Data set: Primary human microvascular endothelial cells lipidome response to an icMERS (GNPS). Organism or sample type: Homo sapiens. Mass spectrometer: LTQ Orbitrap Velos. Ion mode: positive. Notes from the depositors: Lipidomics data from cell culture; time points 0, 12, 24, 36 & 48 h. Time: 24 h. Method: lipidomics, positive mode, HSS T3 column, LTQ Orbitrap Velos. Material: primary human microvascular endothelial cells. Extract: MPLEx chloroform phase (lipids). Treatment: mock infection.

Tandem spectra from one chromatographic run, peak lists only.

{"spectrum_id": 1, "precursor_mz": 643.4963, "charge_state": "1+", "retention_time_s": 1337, "m_z": [378.2773, 445.3525, 475.3280, 490.4310, 501.4218, 531.3924, 557.5092, 587.4282, 613.5668, 625.5073], "i": [7, 11, 7, 8, 4, 100, 24, 5, 9, 4]}

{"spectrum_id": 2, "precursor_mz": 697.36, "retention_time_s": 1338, "m_z": [283.2636, 323.2809, 340.0338, 610.4116, 637.2898, 638.4897, 639.4050, 662.0119, 679.5605, 680.3589], "i": [32, 64, 19, 44, 70, 29, 75, 17, 64, 100]}

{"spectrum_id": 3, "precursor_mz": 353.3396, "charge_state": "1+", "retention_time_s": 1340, "m_z": [109.1181, 123.1394, 151.1553, 194.1964, 301.3153, 318.3284, 319.2898, 326.3260, 336.3522, 337.3131], "i": [7, 6, 8, 6, 6, 9, 32, 18, 43, 100]}

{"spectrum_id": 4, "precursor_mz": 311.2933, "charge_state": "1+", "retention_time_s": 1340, "m_z": [95.0748, 109.1046, 123.0932, 137.1261, 151.1272, 165.1556, 191.1745, 275.2827, 279.2410, 293.2538], "i": [7, 11, 11, 7, 13, 14, 14, 48, 8, 100]}

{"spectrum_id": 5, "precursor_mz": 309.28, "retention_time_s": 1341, "m_z": [109.1275, 123.1205, 151.1407, 165.1692, 207.2367, 233.2085, 251.2199, 253.2556, 273.2631, 291.2831], "i": [16, 16, 17, 20, 12, 12, 19, 13, 32, 100]}

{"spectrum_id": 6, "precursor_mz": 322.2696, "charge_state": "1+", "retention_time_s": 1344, "m_z": [210.1585, 220.0920, 221.2201, 224.2831, 266.3059, 276.2050, 287.2351, 303.2953, 304.2612, 305.2077], "i": [8, 33, 7, 6, 12, 7, 10, 14, 100, 42]}

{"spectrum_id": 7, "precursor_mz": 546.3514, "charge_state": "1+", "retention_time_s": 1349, "m_z": [487.2962, 488.3404, 528.5167, 529.4143], "i": [100, 3, 8, 13]}

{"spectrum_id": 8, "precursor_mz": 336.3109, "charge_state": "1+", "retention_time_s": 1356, "m_z": [95.0849, 97.1007, 109.1007, 112.0612, 121.1006, 123.1164, 224.1862, 301.2882, 319.2983, 336.3109], "i": [5, 3, 5, 95, 2, 3, 72, 6, 8, 100]}

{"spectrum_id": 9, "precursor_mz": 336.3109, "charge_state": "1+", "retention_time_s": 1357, "m_z": [112.0581, 163.1550, 198.2169, 221.2361, 224.1840, 240.2267, 252.1365, 301.2977, 318.2597, 319.3145], "i": [27, 5, 4, 4, 100, 4, 4, 29, 19, 86]}

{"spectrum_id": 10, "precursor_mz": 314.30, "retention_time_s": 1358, "m_z": [81.1031, 95.0834, 97.1022, 109.1114, 146.1758, 240.2596, 258.3201, 278.2732, 296.3072, 297.2871], "i": [4, 5, 4, 4, 4, 3, 5, 20, 100, 37]}

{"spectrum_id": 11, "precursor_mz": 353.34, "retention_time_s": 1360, "m_z": [95.0849, 97.1005, 109.1006, 111.1162, 123.1163, 137.1319, 149.1318, 151.1475, 191.1787, 353.3383], "i": [37, 47, 100, 60, 83, 56, 30, 69, 40, 39]}

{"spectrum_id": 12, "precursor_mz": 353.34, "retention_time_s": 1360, "m_z": [109.0905, 111.0918, 123.0789, 137.1291, 151.0984, 165.1920, 191.1837, 193.1936, 317.2943, 335.3099], "i": [68, 33, 73, 42, 92, 44, 44, 67, 66, 100]}

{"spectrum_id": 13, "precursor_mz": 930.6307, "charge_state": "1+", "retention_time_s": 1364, "m_z": [283.2552, 631.3969, 912.9928, 913.6794], "i": [41, 3, 11, 100]}

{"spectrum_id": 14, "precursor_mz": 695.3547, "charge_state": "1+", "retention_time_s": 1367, "m_z": [307.3335, 506.4179, 621.4744, 635.5383, 639.4503, 649.5597, 663.6542, 677.4912, 678.5184, 686.9396], "i": [4, 4, 4, 21, 9, 4, 6, 23, 100, 51]}

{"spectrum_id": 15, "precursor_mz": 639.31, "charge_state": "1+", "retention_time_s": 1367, "m_z": [369.1813, 393.0851, 394.0882, 395.0901, 526.1821, 527.1846, 582.2437, 583.2468, 611.3248, 639.3104], "i": [7, 4, 8, 6, 14, 31, 22, 100, 5, 17]}

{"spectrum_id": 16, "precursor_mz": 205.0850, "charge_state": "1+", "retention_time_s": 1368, "m_z": [109.1405, 121.1610, 123.1101, 135.1214, 149.0179, 163.1855, 187.0928], "i": [11, 8, 3, 27, 100, 8, 9]}

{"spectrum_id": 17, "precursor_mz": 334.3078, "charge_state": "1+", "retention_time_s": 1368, "m_z": [95.0849, 109.1006, 123.1163, 127.1112, 141.1268, 155.1424, 169.1581, 180.1740, 306.3143, 334.3084], "i": [58, 41, 28, 38, 47, 38, 36, 40, 33, 100]}

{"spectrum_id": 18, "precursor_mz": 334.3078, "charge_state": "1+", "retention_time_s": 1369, "m_z": [127.0878, 141.1374, 154.1087, 168.1495, 180.1805, 194.2041, 204.1850, 208.1743, 316.3345, 317.0321], "i": [12, 21, 7, 8, 10, 14, 9, 20, 100, 7]}

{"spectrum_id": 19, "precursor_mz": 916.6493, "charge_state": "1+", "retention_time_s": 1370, "m_z": [227.2081, 309.2945, 335.3124, 353.3636, 441.3678, 591.4891, 637.3868, 855.7684, 856.7538, 899.7189], "i": [4, 43, 2, 5, 5, 2, 15, 3, 8, 100]}

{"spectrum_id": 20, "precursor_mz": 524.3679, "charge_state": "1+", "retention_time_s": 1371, "m_z": [184.0726, 469.1316, 506.3926], "i": [27, 35, 100]}

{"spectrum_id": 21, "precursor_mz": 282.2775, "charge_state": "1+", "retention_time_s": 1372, "m_z": [111.1338, 128.0847, 137.1672, 149.1452, 156.1428, 170.1694, 198.2302, 212.1683, 247.2623, 265.2655], "i": [3, 3, 3, 3, 3, 3, 5, 4, 57, 100]}

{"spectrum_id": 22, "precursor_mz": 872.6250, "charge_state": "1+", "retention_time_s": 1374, "m_z": [309.2867, 353.2788, 441.2607, 687.6810, 811.6230, 812.6318, 855.6258], "i": [44, 4, 4, 3, 3, 5, 100]}

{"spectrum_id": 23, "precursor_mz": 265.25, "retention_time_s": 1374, "m_z": [95.0849, 97.1006, 109.1007, 111.1163, 121.1006, 123.1163, 135.1164, 149.1319, 247.2414, 265.2510], "i": [13, 13, 13, 9, 11, 10, 10, 9, 18, 100]}

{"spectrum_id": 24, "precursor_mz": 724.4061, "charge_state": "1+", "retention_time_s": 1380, "m_z": [309.2749, 387.3443, 638.4276, 648.8074, 661.5430, 675.5446, 706.6470, 707.5905, 715.5088, 716.1272], "i": [58, 27, 53, 35, 39, 32, 100, 92, 47, 37]}

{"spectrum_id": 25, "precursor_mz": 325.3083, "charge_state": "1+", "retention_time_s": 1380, "m_z": [95.0849, 97.1005, 109.1007, 111.1162, 123.1164, 137.1319, 151.1476, 165.1630, 307.2983, 325.3040], "i": [65, 46, 100, 47, 97, 51, 50, 36, 25, 67]}

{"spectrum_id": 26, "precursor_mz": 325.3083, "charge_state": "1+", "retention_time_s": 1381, "m_z": [109.0633, 123.1071, 137.1301, 151.1196, 165.1351, 179.2022, 191.1439, 193.1495, 289.2733, 307.2893], "i": [10, 15, 8, 11, 15, 6, 7, 9, 34, 100]}

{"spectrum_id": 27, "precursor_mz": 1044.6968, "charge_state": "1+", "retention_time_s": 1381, "m_z": [99.0434, 111.0436, 133.0854, 155.0690, 171.1373, 199.1685, 227.1997, 309.2774], "i": [4, 2, 4, 3, 19, 3, 27, 100]}

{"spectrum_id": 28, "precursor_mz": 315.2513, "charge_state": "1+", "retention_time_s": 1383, "m_z": [56.9600, 99.1305, 101.0698, 102.0531, 199.1137, 200.1356, 217.1955, 218.1788, 280.2305, 298.1398], "i": [17, 49, 95, 27, 74, 100, 11, 15, 11, 9]}

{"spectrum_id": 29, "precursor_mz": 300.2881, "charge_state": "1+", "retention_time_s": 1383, "m_z": [95.0849, 97.1005, 109.1008, 123.1162, 239.2368, 270.2766, 272.2921, 282.2782, 283.2622, 300.2885], "i": [10, 4, 9, 5, 8, 2, 2, 34, 90, 100]}

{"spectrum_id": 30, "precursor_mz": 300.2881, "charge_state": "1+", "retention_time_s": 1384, "m_z": [282.2847, 283.2492], "i": [16, 100]}

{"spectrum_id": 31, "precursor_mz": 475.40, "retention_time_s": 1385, "m_z": [209.1111, 321.2566, 363.2631, 364.2686, 403.3712, 419.1807, 419.9796, 457.3676, 460.3627, 475.4029], "i": [3, 14, 50, 7, 4, 100, 3, 5, 13, 89]}

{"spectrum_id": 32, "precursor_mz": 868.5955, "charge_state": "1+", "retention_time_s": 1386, "m_z": [99.0434, 111.0435, 133.0853, 155.0696, 171.1373, 199.1687, 227.1997, 309.2773], "i": [3, 3, 6, 3, 29, 3, 31, 100]}

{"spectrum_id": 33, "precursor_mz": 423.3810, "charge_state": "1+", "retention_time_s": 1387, "m_z": [95.0849, 97.1006, 109.1006, 121.1006, 123.1163, 137.0956, 137.1320, 151.1476, 163.1475, 405.3710], "i": [46, 29, 100, 27, 66, 30, 35, 46, 25, 39]}

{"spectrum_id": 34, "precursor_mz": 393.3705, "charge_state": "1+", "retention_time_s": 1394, "m_z": [109.0918, 123.1144, 151.1604, 165.1991, 191.1554, 233.2236, 337.0459, 357.3575, 375.3365, 376.2918], "i": [12, 8, 19, 5, 7, 8, 44, 9, 100, 47]}

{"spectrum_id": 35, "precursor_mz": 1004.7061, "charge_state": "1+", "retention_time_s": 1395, "m_z": [309.2733, 335.2588, 353.2599, 441.2806, 485.2988, 679.4517, 899.7741, 943.8339, 986.3470, 987.6910], "i": [51, 4, 8, 6, 3, 3, 2, 4, 3, 100]}

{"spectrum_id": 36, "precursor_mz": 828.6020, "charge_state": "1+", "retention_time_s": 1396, "m_z": [309.3013, 353.2756, 441.2705, 767.6191, 768.7455, 811.0460, 811.6801], "i": [51, 5, 4, 2, 4, 13, 100]}

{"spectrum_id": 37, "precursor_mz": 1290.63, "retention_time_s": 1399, "m_z": [597.5095, 841.7853, 850.6782, 1093.7098, 1212.6041, 1234.5020, 1256.0411, 1272.7335, 1273.4672, 1274.2186], "i": [100, 65, 46, 91, 56, 70, 92, 62, 98, 46]}

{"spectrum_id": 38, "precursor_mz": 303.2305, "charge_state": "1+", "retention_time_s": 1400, "m_z": [135.0800, 149.0592, 173.0954, 177.0903, 191.1060, 201.1266, 219.1372, 233.1530, 285.2200, 303.2307], "i": [2, 9, 17, 7, 5, 70, 6, 2, 2, 100]}

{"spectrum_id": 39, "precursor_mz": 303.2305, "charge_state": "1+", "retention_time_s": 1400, "m_z": [107.0455, 149.0900, 177.1146, 191.1167, 201.1484, 217.1809, 219.1567, 233.1805, 247.1698, 285.2420], "i": [7, 12, 7, 22, 100, 8, 20, 12, 6, 40]}

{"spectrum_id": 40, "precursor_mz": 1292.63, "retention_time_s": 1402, "m_z": [546.3299, 615.8809, 877.5813, 958.5157, 974.8657, 1008.4237, 1109.8865, 1139.5613, 1207.9155, 1243.7587], "i": [28, 26, 24, 22, 100, 43, 22, 59, 28, 26]}

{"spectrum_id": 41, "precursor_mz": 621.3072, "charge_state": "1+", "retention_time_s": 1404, "m_z": [322.2646, 353.2310, 509.3500, 545.3844, 565.2589, 566.2389, 602.4879, 603.5591, 612.2740, 621.3010], "i": [10, 4, 2, 2, 44, 9, 1, 3, 2, 100]}

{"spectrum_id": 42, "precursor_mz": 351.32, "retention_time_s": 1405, "m_z": [109.0957, 151.1811, 165.1687, 191.1714, 239.2022, 293.3528, 309.3646, 315.3538, 333.3178, 334.3511], "i": [15, 18, 7, 14, 8, 38, 7, 15, 100, 9]}

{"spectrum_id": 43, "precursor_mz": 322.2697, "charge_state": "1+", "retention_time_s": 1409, "m_z": [151.0323, 209.2365, 210.2418, 219.9737, 262.2291, 266.2162, 280.3493, 294.2298, 304.2767, 305.2328], "i": [7, 12, 9, 35, 7, 9, 9, 9, 100, 17]}

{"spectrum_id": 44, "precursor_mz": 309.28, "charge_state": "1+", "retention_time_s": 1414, "m_z": [151.1467, 165.1622, 179.1550, 183.1464, 193.1869, 207.1501, 225.1898, 263.2780, 273.2938, 291.2622], "i": [8, 21, 10, 11, 8, 11, 9, 11, 19, 100]}

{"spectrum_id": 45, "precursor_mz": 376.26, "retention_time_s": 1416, "m_z": [113.1488, 131.0536, 236.2558, 293.1682, 302.2558, 320.2695, 331.3126, 357.3565, 358.3712, 359.2864], "i": [48, 100, 9, 33, 20, 24, 23, 14, 99, 31]}

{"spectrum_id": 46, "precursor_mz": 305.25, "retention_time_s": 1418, "m_z": [83.1036, 135.0615, 149.0923, 151.0825, 165.1292, 175.1171, 177.1560, 203.1565, 231.1874, 287.2325], "i": [17, 32, 23, 24, 40, 100, 21, 22, 14, 86]}

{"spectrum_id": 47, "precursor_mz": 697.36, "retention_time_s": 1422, "m_z": [133.0854, 177.1108, 309.2775, 310.2810], "i": [13, 3, 100, 69]}

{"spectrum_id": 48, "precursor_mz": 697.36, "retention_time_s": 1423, "m_z": [283.2360, 309.2758, 310.2961, 323.3827, 610.4258, 637.3730, 638.4398, 639.3243, 679.4808, 680.4822], "i": [2, 29, 22, 5, 4, 12, 3, 3, 58, 100]}

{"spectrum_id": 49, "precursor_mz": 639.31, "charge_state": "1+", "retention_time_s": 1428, "m_z": [338.0261, 393.0848, 394.0887, 395.0901, 471.1224, 526.1823, 527.1844, 582.2437, 583.2467, 639.3096], "i": [3, 4, 8, 7, 3, 14, 30, 21, 100, 15]}

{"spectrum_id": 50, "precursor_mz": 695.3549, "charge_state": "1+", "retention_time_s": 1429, "m_z": [311.2523, 635.6662, 637.4965, 639.4482, 656.6879, 660.6721, 677.5476, 678.5353, 686.5270, 687.1384], "i": [26, 30, 52, 45, 10, 17, 48, 100, 23, 43]}

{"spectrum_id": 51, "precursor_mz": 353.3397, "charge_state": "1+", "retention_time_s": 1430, "m_z": [95.0849, 97.1006, 109.1007, 111.1163, 123.1164, 137.1321, 149.1320, 151.1476, 165.1632, 191.1788], "i": [42, 49, 100, 58, 81, 50, 30, 67, 21, 38]}

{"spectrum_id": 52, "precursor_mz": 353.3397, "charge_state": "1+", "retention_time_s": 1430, "m_z": [95.1103, 109.1079, 123.1121, 137.1079, 151.1643, 165.1475, 191.2072, 193.1989, 317.3316, 335.3428], "i": [32, 62, 62, 44, 100, 44, 44, 67, 74, 92]}

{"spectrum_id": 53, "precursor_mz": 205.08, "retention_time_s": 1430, "m_z": [121.1098, 135.1286, 147.1409, 149.0500, 159.0512, 161.1413, 177.1264, 187.1602], "i": [4, 33, 3, 100, 3, 3, 8, 9]}

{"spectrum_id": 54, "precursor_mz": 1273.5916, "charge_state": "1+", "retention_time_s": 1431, "m_z": [128.1513, 203.7933, 337.0208, 393.0831, 525.1783, 527.1545, 581.2404, 637.3019, 744.5704, 1168.8679], "i": [4, 4, 7, 9, 30, 4, 100, 22, 4, 3]}

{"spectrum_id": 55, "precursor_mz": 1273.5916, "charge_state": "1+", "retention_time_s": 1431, "m_z": [469.1149, 525.2247, 581.2892, 637.3647], "i": [3, 13, 39, 100]}

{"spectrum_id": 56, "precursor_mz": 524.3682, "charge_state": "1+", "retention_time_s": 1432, "m_z": [104.1065, 141.0696, 184.0730, 227.0463, 239.0462, 283.1087, 337.0230, 393.0853, 413.0538, 469.1165], "i": [5, 4, 13, 4, 27, 4, 10, 4, 10, 100]}

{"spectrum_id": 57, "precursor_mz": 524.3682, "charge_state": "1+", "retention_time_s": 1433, "m_z": [184.0584, 239.0294, 413.0802, 469.1255, 506.3841, 507.3759], "i": [18, 2, 3, 100, 73, 7]}

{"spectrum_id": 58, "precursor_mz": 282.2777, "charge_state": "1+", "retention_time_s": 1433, "m_z": [123.1060, 142.1655, 149.1298, 163.1528, 177.2010, 198.2270, 212.2151, 247.2971, 264.3014, 265.2437], "i": [3, 3, 3, 3, 3, 3, 4, 53, 3, 100]}

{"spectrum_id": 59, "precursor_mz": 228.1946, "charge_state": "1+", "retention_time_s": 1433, "m_z": [95.0850, 97.1006, 109.1008, 133.1008, 151.1478, 175.1476, 193.1582, 210.1848, 211.1688, 228.1951], "i": [53, 20, 50, 17, 15, 100, 60, 58, 26, 52]}

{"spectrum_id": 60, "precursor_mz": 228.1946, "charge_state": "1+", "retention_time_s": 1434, "m_z": [95.1009, 97.0872, 109.1307, 175.1499, 193.1547, 210.1730, 211.1436], "i": [3, 3, 3, 39, 86, 14, 100]}

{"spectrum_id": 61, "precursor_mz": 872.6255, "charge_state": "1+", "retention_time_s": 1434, "m_z": [309.3216, 335.3508, 353.3227, 441.3314, 485.3245, 547.4005, 811.7225, 855.1223, 855.7390], "i": [57, 2, 5, 5, 2, 2, 3, 15, 100]}

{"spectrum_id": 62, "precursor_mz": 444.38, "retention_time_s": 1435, "m_z": [123.1147, 318.2460, 388.2820, 389.3134, 399.3625, 400.2939, 426.3795, 427.3561, 435.3286, 444.3830], "i": [9, 37, 28, 9, 9, 8, 75, 63, 26, 100]}

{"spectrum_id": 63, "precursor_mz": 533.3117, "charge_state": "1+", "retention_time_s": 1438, "m_z": [419.3490, 420.3550, 421.2706, 473.3261, 475.3584, 497.5519, 514.4387, 515.4028, 516.3818, 524.7831], "i": [14, 50, 34, 19, 16, 8, 9, 100, 24, 14]}

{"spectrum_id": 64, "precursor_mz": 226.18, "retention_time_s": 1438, "m_z": [95.0850, 107.0851, 163.1476, 173.1319, 180.1741, 191.1425, 198.1847, 208.1689, 209.1529, 226.1796], "i": [8, 8, 16, 31, 10, 12, 5, 23, 23, 100]}

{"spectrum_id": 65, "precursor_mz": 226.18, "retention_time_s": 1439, "m_z": [173.1315, 191.1352, 198.1931, 208.1413, 209.1442], "i": [38, 37, 2, 100, 60]}

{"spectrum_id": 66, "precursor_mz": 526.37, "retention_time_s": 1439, "m_z": [104.1064, 105.1098, 184.0728, 185.0763, 186.0770, 239.0460, 469.1163, 470.1194, 508.3652, 526.3729], "i": [38, 12, 74, 28, 20, 14, 21, 100, 16, 59]}

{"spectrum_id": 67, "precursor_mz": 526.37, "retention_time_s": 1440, "m_z": [184.0988, 185.1093, 186.0941, 469.1842, 470.1751, 471.1404, 506.4130, 507.4593, 508.4222, 509.5304], "i": [15, 7, 4, 12, 57, 5, 4, 12, 100, 5]}

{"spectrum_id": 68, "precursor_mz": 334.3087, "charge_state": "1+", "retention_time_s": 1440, "m_z": [95.0849, 109.1007, 123.1164, 124.1117, 141.1269, 155.1425, 166.1585, 180.1741, 306.3145, 334.3085], "i": [65, 43, 28, 28, 23, 28, 74, 100, 38, 94]}

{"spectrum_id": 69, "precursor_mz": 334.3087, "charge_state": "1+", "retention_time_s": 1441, "m_z": [127.1229, 141.1346, 168.1840, 180.1821, 194.1968, 208.1492, 218.1491, 232.2197, 246.2246, 316.3098], "i": [7, 13, 5, 11, 22, 31, 6, 5, 5, 100]}

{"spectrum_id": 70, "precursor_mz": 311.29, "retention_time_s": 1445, "m_z": [109.0911, 123.1490, 137.1405, 149.1655, 151.1862, 165.1533, 167.1627, 191.1731, 275.2857, 293.2850], "i": [13, 11, 8, 15, 11, 11, 8, 21, 51, 100]}

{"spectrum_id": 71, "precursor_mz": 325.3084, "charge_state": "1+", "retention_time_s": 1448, "m_z": [95.0849, 97.1005, 109.1007, 111.1163, 121.1006, 123.1163, 137.1319, 149.1320, 151.1474, 325.3073], "i": [88, 50, 100, 42, 38, 100, 49, 31, 38, 93]}

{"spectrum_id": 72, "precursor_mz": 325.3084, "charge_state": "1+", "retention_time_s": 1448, "m_z": [95.0979, 123.0926, 137.1137, 151.1735, 165.2169, 191.1821, 205.2066, 289.2772, 307.3011, 308.3615], "i": [5, 10, 8, 6, 8, 5, 4, 23, 100, 4]}

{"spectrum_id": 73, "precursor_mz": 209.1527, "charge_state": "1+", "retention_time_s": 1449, "m_z": [125.1239, 135.1654, 139.1100, 149.0657, 151.1830, 163.1439, 166.1862, 167.1510, 173.1522, 191.1395], "i": [4, 4, 4, 34, 4, 11, 3, 13, 50, 100]}

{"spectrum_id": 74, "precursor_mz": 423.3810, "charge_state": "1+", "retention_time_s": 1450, "m_z": [95.0849, 97.1006, 109.1007, 111.1163, 123.1164, 137.1320, 151.1476, 191.1789, 387.3608, 405.3710], "i": [20, 17, 50, 17, 35, 21, 33, 15, 19, 100]}

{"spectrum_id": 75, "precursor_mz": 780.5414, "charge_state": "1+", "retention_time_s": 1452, "m_z": [99.0435, 111.0435, 133.0854, 155.0698, 171.1374, 199.1686, 227.1997, 309.2774], "i": [3, 3, 4, 3, 21, 2, 22, 100]}

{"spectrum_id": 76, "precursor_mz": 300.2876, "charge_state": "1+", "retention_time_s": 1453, "m_z": [140.1829, 150.1527, 244.2104, 245.2260, 264.1011, 265.2643, 270.3230, 272.3165, 282.2996, 283.2486], "i": [3, 5, 7, 4, 4, 7, 23, 13, 100, 51]}

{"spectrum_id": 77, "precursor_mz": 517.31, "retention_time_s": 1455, "m_z": [309.2348, 457.4456, 459.5163, 461.2769, 471.3939, 475.3821, 481.3523, 482.1212, 499.4196, 500.3862], "i": [4, 6, 7, 13, 5, 5, 100, 4, 44, 13]}

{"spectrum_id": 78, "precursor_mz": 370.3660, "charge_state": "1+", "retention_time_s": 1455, "m_z": [106.0857, 155.1427, 183.1739, 309.2779, 327.3433, 328.3476, 341.3600, 342.3624, 352.3557, 370.3675], "i": [29, 9, 8, 26, 19, 8, 12, 16, 74, 100]}

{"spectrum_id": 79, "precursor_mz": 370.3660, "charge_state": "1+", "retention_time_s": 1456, "m_z": [309.2581, 310.3532, 314.1302, 315.1683, 324.2863, 325.3010, 335.4089, 342.4071, 352.3662, 353.2984], "i": [8, 4, 5, 3, 7, 3, 2, 7, 100, 57]}

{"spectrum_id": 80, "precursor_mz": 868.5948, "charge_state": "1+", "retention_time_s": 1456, "m_z": [99.0434, 111.0435, 133.0852, 155.0695, 171.1373, 199.1687, 227.1996, 309.2773], "i": [2, 5, 5, 3, 92, 13, 100, 85]}

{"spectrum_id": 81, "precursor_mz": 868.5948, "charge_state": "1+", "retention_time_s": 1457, "m_z": [199.1120, 227.1572, 309.2334, 683.6959, 851.0167, 851.6401], "i": [3, 33, 39, 3, 18, 100]}

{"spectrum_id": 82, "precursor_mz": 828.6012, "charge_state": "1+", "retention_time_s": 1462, "m_z": [171.1683, 227.1502, 309.2670, 353.3288, 441.2615, 643.5804, 767.5459, 768.6078, 811.0225, 811.6416], "i": [2, 11, 48, 4, 4, 2, 2, 2, 16, 100]}

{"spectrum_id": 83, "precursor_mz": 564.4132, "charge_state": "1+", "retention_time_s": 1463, "m_z": [282.2793, 309.3414, 462.4194, 480.3960, 481.4564, 508.3857, 509.3527, 546.5062, 547.4576], "i": [3, 4, 2, 100, 6, 42, 3, 8, 24]}

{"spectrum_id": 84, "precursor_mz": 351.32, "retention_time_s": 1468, "m_z": [109.0906, 123.1416, 151.1734, 165.1648, 239.2678, 293.2966, 295.2933, 315.3604, 333.3268, 334.3177], "i": [14, 9, 12, 8, 6, 44, 7, 12, 100, 11]}

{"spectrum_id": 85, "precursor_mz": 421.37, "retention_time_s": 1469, "m_z": [151.1325, 251.1560, 265.2065, 277.2206, 279.2178, 293.2929, 363.2926, 376.2750, 385.3392, 403.3679], "i": [7, 5, 5, 6, 6, 6, 5, 20, 17, 100]}

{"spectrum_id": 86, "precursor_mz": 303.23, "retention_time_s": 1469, "m_z": [135.0799, 149.0593, 177.0904, 191.1061, 201.1268, 217.1582, 219.1373, 233.1529, 285.2203, 303.2309], "i": [5, 13, 4, 13, 6, 2, 7, 5, 4, 100]}

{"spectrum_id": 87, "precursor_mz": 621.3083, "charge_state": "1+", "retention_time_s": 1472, "m_z": [508.5612, 509.3850, 561.4958, 563.5320, 565.2984, 566.2877, 603.5440, 604.5127, 612.3798, 613.1083], "i": [2, 4, 3, 2, 100, 24, 7, 3, 10, 3]}

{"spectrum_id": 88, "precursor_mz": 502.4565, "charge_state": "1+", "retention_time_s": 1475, "m_z": [140.1588, 251.2436, 363.3570, 390.3756, 484.4971, 485.3820], "i": [8, 4, 43, 100, 3, 3]}

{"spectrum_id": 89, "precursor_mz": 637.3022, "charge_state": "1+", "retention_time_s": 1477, "m_z": [147.1163, 310.2811, 337.0225, 353.1866, 393.0850, 469.1158, 525.1776, 581.2391, 637.3014], "i": [2, 3, 8, 8, 24, 5, 38, 100, 76]}

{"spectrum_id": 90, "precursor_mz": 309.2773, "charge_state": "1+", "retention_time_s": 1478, "m_z": [95.0849, 97.1006, 109.1007, 111.1164, 113.0592, 123.1164, 137.1320, 151.1475, 183.1374, 309.2772], "i": [19, 13, 22, 7, 13, 17, 17, 8, 9, 100]}

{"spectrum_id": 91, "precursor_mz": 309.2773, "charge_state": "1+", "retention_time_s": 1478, "m_z": [123.1138, 151.1554, 165.1399, 179.1885, 183.1833, 207.1870, 225.2065, 263.2899, 273.2685, 291.2872], "i": [7, 9, 19, 11, 10, 11, 11, 13, 17, 100]}

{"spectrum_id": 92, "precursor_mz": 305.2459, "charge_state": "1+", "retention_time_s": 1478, "m_z": [109.1008, 135.0800, 147.0800, 149.0956, 151.0748, 161.0956, 165.0905, 175.1112, 203.1424, 305.2462], "i": [5, 29, 6, 11, 31, 5, 25, 46, 8, 100]}

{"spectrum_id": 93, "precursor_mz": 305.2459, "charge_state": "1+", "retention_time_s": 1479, "m_z": [83.1181, 135.0346, 149.0642, 151.0444, 165.1043, 175.1048, 177.1369, 203.1359, 287.2258, 305.2439], "i": [16, 29, 24, 20, 28, 100, 18, 14, 66, 41]}

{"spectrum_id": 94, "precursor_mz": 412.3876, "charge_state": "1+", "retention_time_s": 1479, "m_z": [109.1010, 123.1162, 140.1425, 149.0589, 150.0616, 238.2504, 268.2996, 300.3235, 356.2298, 394.3688], "i": [64, 62, 43, 100, 54, 66, 51, 34, 50, 72]}

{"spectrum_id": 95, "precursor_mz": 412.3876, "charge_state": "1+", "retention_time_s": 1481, "m_z": [290.3540, 354.3963, 355.3893, 356.3542, 367.3749, 376.3690, 377.4188, 393.4125, 394.3755, 395.3740], "i": [11, 10, 8, 36, 12, 10, 19, 9, 100, 87]}

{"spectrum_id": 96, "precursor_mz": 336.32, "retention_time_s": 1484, "m_z": [184.1374, 212.2677, 224.2391, 226.1966, 240.2489, 252.2964, 254.2616, 266.2884, 301.2814, 319.3167], "i": [3, 4, 5, 3, 5, 3, 3, 3, 37, 100]}

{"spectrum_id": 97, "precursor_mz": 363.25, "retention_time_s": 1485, "m_z": [99.0801, 149.0310, 247.0892, 251.2056, 265.2294, 279.1730, 305.2792, 307.2122, 327.3750, 345.2733], "i": [36, 18, 100, 33, 12, 9, 14, 12, 9, 93]}

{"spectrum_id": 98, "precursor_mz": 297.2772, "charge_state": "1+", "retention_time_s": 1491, "m_z": [143.1667, 171.1568, 199.2238, 213.1700, 227.0907, 241.1412, 261.2638, 265.2868, 279.2592, 279.9885], "i": [5, 6, 8, 9, 15, 11, 28, 17, 100, 6]}

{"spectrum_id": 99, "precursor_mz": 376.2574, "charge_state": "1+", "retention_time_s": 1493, "m_z": [95.1337, 113.0872, 131.0499, 236.2018, 250.2846, 293.2062, 302.2906, 357.3601, 358.3547, 359.2427], "i": [9, 28, 61, 20, 31, 15, 10, 22, 100, 25]}

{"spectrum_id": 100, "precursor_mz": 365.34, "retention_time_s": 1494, "m_z": [109.1057, 123.1107, 137.1556, 165.1400, 205.1874, 253.2726, 307.3123, 309.2298, 329.3596, 347.2983], "i": [9, 14, 6, 10, 8, 6, 17, 20, 16, 100]}
